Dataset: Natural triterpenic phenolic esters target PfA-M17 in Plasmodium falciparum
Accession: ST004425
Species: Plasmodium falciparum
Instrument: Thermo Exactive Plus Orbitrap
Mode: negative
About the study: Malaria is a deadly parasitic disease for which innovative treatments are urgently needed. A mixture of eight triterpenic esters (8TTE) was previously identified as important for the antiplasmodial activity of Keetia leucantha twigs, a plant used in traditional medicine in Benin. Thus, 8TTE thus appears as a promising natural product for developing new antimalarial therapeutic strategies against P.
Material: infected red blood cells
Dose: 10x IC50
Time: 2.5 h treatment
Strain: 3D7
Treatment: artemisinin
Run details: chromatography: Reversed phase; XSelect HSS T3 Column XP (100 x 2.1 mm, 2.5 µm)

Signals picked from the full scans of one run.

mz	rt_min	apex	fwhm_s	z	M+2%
96.980	6.53	6.8e5	3	-	-
96.984	6.53	4.7e5	2	-	-
292.931	6.54	1.7e6	15	-	-
96.956	6.54	9.6e5	7	-	-
97.106	6.54	6.5e5	3	-	-
96.866	6.54	5.7e5	3	-	-
96.975	6.55	1.1e6	3	-	-
195.023	6.56	6.3e5	3	-	-
98.974	6.58	4.7e6	4	-	-
119.035	6.58	1.4e6	47	-	-
174.947	6.58	7.5e5	6	-	-
140.977	6.59	3.2e6	7	-	-
195.021	6.59	8.0e5	19	-	-
116.929	6.60	4.0e6	5	-	-
96.996	6.61	2.2e6	2	-	-
98.974	6.62	4.5e6	2	-	-
194.974	6.62	4.8e5	14	-	-
194.920	6.62	4.7e5	9	-	-
176.932	6.64	1.0e6	14	-	-
156.991	6.65	4.0e6	7	-	-
292.932	6.65	1.5e6	33	-	-
176.939	6.65	1.3e6	5	-	-
194.927	6.67	8.9e5	2	-	-
97.074	6.67	6.2e5	3	-	-
96.963	6.68	2.4e6	3	-	-
96.976	6.68	2.4e6	5	-	-
96.943	6.68	2.1e6	10	-	-
196.895	6.68	2.0e6	10	-	-
96.966	6.68	9.6e5	4	-	-
139.980	6.68	8.2e5	35	-	-
194.966	6.68	8.1e5	5	-	-
96.983	6.68	6.0e5	6	-	-
96.865	6.68	5.4e5	6	-	-
98.974	6.69	4.4e6	4	-	-
140.977	6.69	3.4e6	5	-	-
345.070	6.69	6.2e5	27	-	-
176.940	6.69	9.4e5	3	-	-
178.940	6.70	1.1e6	6	-	-
195.020	6.70	6.8e5	13	-	-
98.974	6.71	4.3e6	19	-	-
